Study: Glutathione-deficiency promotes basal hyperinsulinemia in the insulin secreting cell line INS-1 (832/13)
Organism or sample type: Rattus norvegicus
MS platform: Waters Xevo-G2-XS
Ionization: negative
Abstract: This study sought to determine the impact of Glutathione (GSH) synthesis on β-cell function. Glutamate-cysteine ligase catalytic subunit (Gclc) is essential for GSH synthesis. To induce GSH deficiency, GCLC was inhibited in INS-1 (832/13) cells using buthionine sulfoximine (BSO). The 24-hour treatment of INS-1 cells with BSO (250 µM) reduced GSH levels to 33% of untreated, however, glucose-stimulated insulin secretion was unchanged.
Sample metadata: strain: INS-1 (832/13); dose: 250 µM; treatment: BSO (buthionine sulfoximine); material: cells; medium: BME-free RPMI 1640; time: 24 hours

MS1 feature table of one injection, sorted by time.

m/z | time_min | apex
221.031 | 2.41 | 6.3e3
232.922 | 2.41 | 5.3e4
314.925 | 2.41 | 8.0e3
228.159 | 2.41 | 5.3e3
196.993 | 2.42 | 4.0e4
236.989 | 2.42 | 1.7e4
76.969 | 2.42 | 2.8e4
236.993 | 2.42 | 1.7e4
221.028 | 2.42 | 5.7e3
645.455 | 2.42 | 5.1e3
228.162 | 2.42 | 5.0e3
256.962 | 2.43 | 2.3e4
234.923 | 2.43 | 6.9e3
194.938 | 2.43 | 5.1e3
232.925 | 2.43 | 5.2e4
201.025 | 2.43 | 3.8e4
178.982 | 2.43 | 1.0e4
231.979 | 2.43 | 7.4e3
254.905 | 2.44 | 1.2e4
176.975 | 2.44 | 7.0e3
773.579 | 2.44 | 7.1e3
748.533 | 2.45 | 9.7e3
256.237 | 2.45 | 8.1e3
231.976 | 2.46 | 6.3e3
222.977 | 2.47 | 5.4e3
264.090 | 2.47 | 7.2e3
217.001 | 2.48 | 6.9e3
256.233 | 2.48 | 7.0e3
217.004 | 2.48 | 6.6e3
698.481 | 2.48 | 5.8e3
234.920 | 2.48 | 5.0e3
236.989 | 2.49 | 1.7e4
222.974 | 2.49 | 5.1e3
701.559 | 2.49 | 5.0e3
759.566 | 2.50 | 3.2e4
761.580 | 2.50 | 2.5e4
747.563 | 2.50 | 2.0e4
256.237 | 2.50 | 6.5e3
209.044 | 2.51 | 1.8e4
787.594 | 2.51 | 9.0e3
231.979 | 2.51 | 6.2e3
834.596 | 2.51 | 5.4e3
107.035 | 2.51 | 2.1e4
934.583 | 2.51 | 6.1e3
232.925 | 2.52 | 3.8e4
134.314 | 2.52 | 1.3e4
202.026 | 2.52 | 7.1e3
156.027 | 2.52 | 5.2e3
243.061 | 2.53 | 1.6e4
252.091 | 2.53 | 3.1e4
251.088 | 2.53 | 1.3e4
713.560 | 2.53 | 1.3e4
640.469 | 2.53 | 8.2e3
582.374 | 2.53 | 6.7e3
236.993 | 2.54 | 1.7e4
642.485 | 2.54 | 1.3e4
232.922 | 2.55 | 4.1e4
908.562 | 2.55 | 1.1e4
493.348 | 2.55 | 9.8e3
748.553 | 2.55 | 8.9e3
552.365 | 2.55 | 5.5e3
568.360 | 2.55 | 5.2e3
614.455 | 2.56 | 2.2e4
616.469 | 2.56 | 1.7e4
566.379 | 2.56 | 5.9e3
580.361 | 2.56 | 5.8e3
492.344 | 2.57 | 4.1e4
910.580 | 2.57 | 1.5e4
950.578 | 2.57 | 1.2e4
733.548 | 2.57 | 7.9e3
478.328 | 2.57 | 7.5e3
912.596 | 2.57 | 6.0e3
139.063 | 2.57 | 1.6e4
952.593 | 2.57 | 1.3e4
538.349 | 2.57 | 6.4e3
288.070 | 2.58 | 1.5e4
279.036 | 2.58 | 7.9e3
112.050 | 2.58 | 6.1e3
248.079 | 2.59 | 1.1e4
490.329 | 2.59 | 8.7e3
673.527 | 2.59 | 7.6e3
687.543 | 2.60 | 7.6e4
248.973 | 2.60 | 1.7e4
509.286 | 2.60 | 9.4e3
763.549 | 2.60 | 7.1e3
270.797 | 2.60 | 6.0e3
266.802 | 2.60 | 5.7e3
268.799 | 2.60 | 1.0e4
542.334 | 2.60 | 8.1e3
765.545 | 2.60 | 5.7e3
822.570 | 2.60 | 5.7e3
540.322 | 2.60 | 5.4e3
853.443 | 2.60 | 5.1e3
737.530 | 2.61 | 5.8e4
735.522 | 2.61 | 5.0e4
723.515 | 2.61 | 8.1e3
522.269 | 2.61 | 7.0e3
842.541 | 2.61 | 5.0e3
795.551 | 2.61 | 1.1e4
92.926 | 2.61 | 1.0e4
767.532 | 2.61 | 9.7e3
155.909 | 2.61 | 5.1e3
464.313 | 2.62 | 8.4e4
659.512 | 2.62 | 2.2e4
657.498 | 2.62 | 7.5e3
514.305 | 2.62 | 2.0e4
709.504 | 2.62 | 1.5e4
792.541 | 2.62 | 1.2e4
816.533 | 2.62 | 7.4e3
953.596 | 2.62 | 6.5e3
119.042 | 2.62 | 6.5e3
818.544 | 2.62 | 6.2e3
399.106 | 2.62 | 5.2e3
794.546 | 2.63 | 2.6e4
137.986 | 2.63 | 2.6e4
926.577 | 2.63 | 2.1e4
928.592 | 2.63 | 2.0e4
924.562 | 2.63 | 1.6e4
820.562 | 2.63 | 1.1e4
796.548 | 2.63 | 8.7e3
844.558 | 2.63 | 6.6e3
140.047 | 2.63 | 1.6e4
519.149 | 2.63 | 5.6e3
227.090 | 2.64 | 8.4e3
178.841 | 2.64 | 7.4e3
497.167 | 2.64 | 3.0e4
227.093 | 2.64 | 8.6e3
313.094 | 2.65 | 5.4e4
166.017 | 2.65 | 2.8e4
450.296 | 2.65 | 1.1e4
346.071 | 2.65 | 1.1e4
309.089 | 2.65 | 1.0e4
310.091 | 2.66 | 4.1e4
900.562 | 2.66 | 1.0e4
313.238 | 2.66 | 1.2e4
409.304 | 2.66 | 7.9e3
416.071 | 2.67 | 1.2e4
415.071 | 2.67 | 8.5e3
555.272 | 2.67 | 3.2e4
134.893 | 2.67 | 7.6e3
266.996 | 2.67 | 6.9e3
509.342 | 2.68 | 4.0e4
276.978 | 2.68 | 8.6e3
901.565 | 2.68 | 5.1e3
252.940 | 2.68 | 8.9e3
767.524 | 2.68 | 6.4e3
483.150 | 2.69 | 5.4e3
498.288 | 2.69 | 5.3e4
540.178 | 2.69 | 5.3e3
533.292 | 2.70 | 1.1e4
399.103 | 2.70 | 5.3e3
431.147 | 2.70 | 5.1e3
511.301 | 2.71 | 1.3e4
586.353 | 2.71 | 6.7e3
346.069 | 2.72 | 1.5e4
94.924 | 2.72 | 8.7e3
901.563 | 2.72 | 5.1e3
584.346 | 2.72 | 1.2e4
383.291 | 2.73 | 7.8e3
602.301 | 2.73 | 3.0e4
604.310 | 2.73 | 2.4e4
606.326 | 2.73 | 1.2e4
342.077 | 2.73 | 5.7e3
266.107 | 2.73 | 5.5e3
462.297 | 2.74 | 4.5e4
552.307 | 2.74 | 3.6e4
534.355 | 2.74 | 1.3e4
267.067 | 2.74 | 6.0e3
266.104 | 2.74 | 5.5e3
898.547 | 2.74 | 5.4e3
285.127 | 2.75 | 1.1e4
582.320 | 2.75 | 1.1e4
348.065 | 2.75 | 5.8e3
508.569 | 2.76 | 1.4e4
658.418 | 2.76 | 1.0e4
483.271 | 2.77 | 3.7e4
558.568 | 2.77 | 1.8e4
893.556 | 2.77 | 1.7e4
283.263 | 2.77 | 1.6e4
713.558 | 2.77 | 1.2e4
235.074 | 2.77 | 6.4e3
332.058 | 2.77 | 1.9e4
281.247 | 2.77 | 1.1e4
763.551 | 2.77 | 8.5e3
765.561 | 2.77 | 5.9e3
749.515 | 2.77 | 5.0e3
473.144 | 2.78 | 8.8e3
663.567 | 2.78 | 7.5e3
896.568 | 2.78 | 7.3e3
898.558 | 2.78 | 5.9e3
307.111 | 2.79 | 9.1e3
556.552 | 2.79 | 8.9e3
687.542 | 2.80 | 4.6e4
737.532 | 2.80 | 3.9e4
685.529 | 2.80 | 3.7e4
735.522 | 2.80 | 2.6e4
494.325 | 2.80 | 2.6e4
398.103 | 2.80 | 2.3e4
506.550 | 2.80 | 9.5e3
400.101 | 2.80 | 8.4e3
